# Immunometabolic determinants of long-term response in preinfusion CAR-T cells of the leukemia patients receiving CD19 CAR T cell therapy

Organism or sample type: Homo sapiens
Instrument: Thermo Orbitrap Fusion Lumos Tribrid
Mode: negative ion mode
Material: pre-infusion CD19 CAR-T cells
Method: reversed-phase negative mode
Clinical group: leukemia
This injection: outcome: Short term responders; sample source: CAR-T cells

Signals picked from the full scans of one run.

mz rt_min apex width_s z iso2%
292.013 2.00 1.1e5 4 - -
151.056 2.00 1.1e5 7 - -
499.929 2.00 1.1e5 5 1 24
532.898 2.00 1.1e5 5 1 32
295.967 2.00 1.0e5 9 - -
684.026 2.00 1.0e5 4 1 -
239.944 2.00 1.0e5 9 - -
714.956 2.00 9.7e4 4 1 -
296.971 2.00 9.5e4 7 - -
400.020 2.00 9.3e4 4 - -
565.916 2.00 9.1e4 7 1 -
204.974 2.00 8.7e4 9 - -
541.986 2.00 8.5e4 4 - -
594.898 2.00 8.3e4 5 - -
187.973 2.00 8.0e4 7 - -
133.998 2.00 8.0e4 9 - -
469.000 2.00 7.6e4 4 - -
412.074 2.00 7.1e4 3 - -
494.926 2.00 6.8e4 6 - -
372.439 2.00 6.8e4 7 2 -
563.968 2.00 6.3e4 7 - -
121.030 2.00 6.1e4 25 - -
481.456 2.00 5.9e4 7 2 -
149.993 2.00 5.9e4 7 - -
160.985 2.00 5.8e4 7 - -
596.847 2.00 5.8e4 3 1 -
266.034 2.00 5.6e4 3 - -
337.952 2.00 5.4e4 9 - -
337.986 2.00 5.3e4 4 - -
186.986 2.00 5.1e4 7 - -
457.044 2.00 5.1e4 8 - -
554.879 2.00 5.0e4 6 - -
534.987 2.00 4.7e4 3 - -
736.937 2.00 4.6e4 4 1 -
281.938 2.00 4.6e4 9 - -
419.934 2.00 4.6e4 5 - -
106.944 2.00 4.6e4 11 - -
408.941 2.00 4.5e4 6 - -
202.096 2.01 2.2e5 4 - -
201.685 2.01 1.9e5 5 - -
111.020 2.01 1.1e5 52 - -
103.921 2.01 9.0e4 7 - -
201.352 2.01 7.3e4 8 - -
201.072 2.01 5.8e4 6 - -
124.892 2.01 5.4e4 5 - -
221.977 2.01 5.1e4 9 - -
248.965 2.01 4.7e4 10 - -
439.985 2.02 2.6e5 5 1 -
114.934 2.02 2.4e5 7 - -
113.000 2.02 2.2e5 11 - -
438.885 2.02 1.8e5 11 - -
136.892 2.02 1.3e5 10 - -
319.911 2.02 1.3e5 8 - -
122.895 2.02 1.3e5 9 - -
271.955 2.02 8.9e4 10 - -
350.905 2.02 8.8e4 13 - -
383.859 2.02 8.3e4 10 - -
321.907 2.02 7.6e4 7 - -
506.872 2.02 7.4e4 15 - -
461.966 2.02 6.8e4 6 - -
409.055 2.02 6.8e4 6 - -
387.875 2.02 6.4e4 10 - -
513.005 2.02 5.9e4 7 - -
464.985 2.02 5.3e4 6 - -
367.916 2.02 4.6e4 10 - -
289.937 2.03 2.1e5 9 - -
144.924 2.03 2.0e5 59 1 -
294.965 2.03 1.8e5 10 - -
100.934 2.03 1.7e5 12 - -
132.924 2.03 1.3e5 21 - -
111.009 2.03 1.0e5 8 - -
129.020 2.03 9.5e4 94 - -
131.035 2.03 8.4e4 49 - -
145.051 2.03 8.4e4 98 - -
202.109 2.03 7.7e4 6 - -
315.005 2.03 6.6e4 10 - -
349.898 2.03 5.6e4 11 - -
178.292 2.04 4.9e4 7 - -
117.019 2.05 1.1e5 55 - -
201.999 2.05 9.3e4 7 - -
112.015 2.06 2.0e5 3 - -
134.895 2.07 3.6e5 4 - -
202.099 2.10 1.6e5 5 - -
153.869 2.10 8.4e4 9 - -
155.866 2.10 5.1e4 12 - -
115.921 2.11 2.9e5 33 - -
257.820 2.11 7.2e4 5 - -
255.823 2.11 6.2e4 5 - -
202.472 2.14 6.9e4 8 - -
125.873 2.17 2.3e5 5 - -
160.842 2.17 1.3e5 31 - -
162.839 2.17 1.1e5 32 - -
219.846 2.17 5.5e4 33 - -
192.929 2.19 1.0e5 57 - -
146.924 2.19 8.4e4 58 - -
199.806 2.20 3.4e5 32 - -
112.999 2.21 2.3e5 9 - -
202.054 2.21 1.3e5 3 - -
201.352 2.21 4.8e4 7 - -
146.939 2.24 3.1e5 35 - -
125.873 2.24 2.9e5 13 - -
209.834 2.24 2.4e5 29 - -
157.863 2.24 2.2e5 29 - -
197.903 2.24 1.6e5 31 - -
100.934 2.24 9.4e4 5 - -
342.825 2.24 6.8e4 29 - -
251.822 2.24 5.9e4 28 - -
189.871 2.24 4.8e4 31 - -
136.910 2.24 4.8e4 33 - -
352.854 2.25 3.1e5 29 - -
114.934 2.25 1.9e5 13 - -
127.870 2.25 1.9e5 29 - -
202.058 2.25 1.8e5 6 - -
135.902 2.25 1.5e5 31 - -
307.856 2.25 1.4e5 30 - -
420.841 2.25 1.3e5 29 - -
159.860 2.25 1.3e5 29 - -
239.903 2.25 9.4e4 30 - -
236.929 2.25 9.2e4 30 - -
202.103 2.25 7.7e4 5 - -
163.847 2.25 7.2e4 31 - -
121.030 2.25 5.6e4 33 - -
173.926 2.28 1.5e5 36 - -
161.850 2.28 7.3e4 29 - -
219.863 2.28 6.3e4 29 - -
187.874 2.28 6.1e4 29 - -
241.892 2.29 1.4e5 32 - -
201.686 2.29 1.0e5 5 - -
180.900 2.29 8.4e4 33 - -
309.857 2.29 7.8e4 30 - -
202.045 2.29 5.7e4 3 - -
137.899 2.29 5.5e4 29 - -
261.851 2.30 2.3e5 29 - -
227.894 2.30 1.7e5 30 - -
199.900 2.30 6.2e4 30 - -
101.941 2.30 5.7e4 32 - -
410.813 2.30 4.6e4 29 - -
329.839 2.30 4.4e4 30 - -
233.931 2.31 1.2e5 32 - -
151.026 2.31 5.2e4 5 - -
378.779 2.31 5.0e4 28 - -
229.874 2.31 4.9e4 32 - -
540.054 2.33 5.1e4 6 1 -
202.058 2.34 1.2e5 11 - -
202.093 2.38 2.0e5 8 - -
202.061 2.38 1.9e5 15 - -
202.099 2.38 1.0e5 4 - -
196.023 2.38 9.0e4 7 - -
288.877 2.38 4.5e4 6 - -
201.352 2.38 4.5e4 4 - -
272.958 2.39 1.1e5 7 - -
227.960 2.39 7.2e4 7 - -
262.929 2.39 4.6e4 7 - -
118.927 2.41 1.2e5 4 - -
202.052 2.42 7.7e4 9 - -
112.999 2.44 2.1e5 25 - -
127.015 2.44 1.2e5 35 - -
201.684 2.44 7.0e4 4 - -
258.916 2.44 4.5e4 32 - -
122.025 2.45 9.9e4 58 - -
202.476 2.45 6.5e4 3 - -
102.949 2.45 6.2e4 34 - -
125.873 2.46 2.3e5 8 - -
201.686 2.46 6.9e4 7 - -
202.112 2.46 5.4e4 4 - -
100.934 2.49 1.0e5 21 - -
179.936 2.51 4.6e4 33 - -
198.938 2.52 1.1e5 40 - -
129.936 2.54 1.2e5 9 - -
285.909 2.54 5.2e4 30 - -
174.956 2.55 1.6e5 35 - -
114.934 2.55 1.4e5 18 - -
252.916 2.55 6.0e4 30 - -
202.112 2.56 5.4e4 6 - -
202.106 2.56 5.3e4 3 - -
201.686 2.63 6.6e4 2 - -
202.103 2.63 6.4e4 5 - -
202.476 2.63 5.9e4 4 - -
202.096 2.64 1.1e5 5 - -
211.014 2.65 5.5e4 4 - -
179.003 2.65 4.6e4 10 - -
203.966 2.69 2.6e5 8 - -
239.944 2.69 2.5e5 7 - -
318.997 2.69 1.8e5 7 - -
287.060 2.69 1.8e5 6 1 -
291.892 2.69 1.7e5 8 1 -
241.003 2.69 7.4e4 8 - -
249.903 2.69 7.3e4 8 - -
516.976 2.69 7.1e4 6 1 -
320.998 2.69 7.0e4 6 - -
281.043 2.69 7.0e4 5 - -
593.023 2.69 6.8e4 5 1 -
301.011 2.69 6.0e4 6 - -
309.042 2.69 5.1e4 7 - -
102.028 2.69 3.0e5 5 1 -
285.880 2.69 2.4e5 7 1 12
260.962 2.69 1.3e5 8 - -
294.012 2.69 1.2e5 6 - -
241.941 2.69 7.8e4 7 - -
271.933 2.69 6.6e4 9 - -
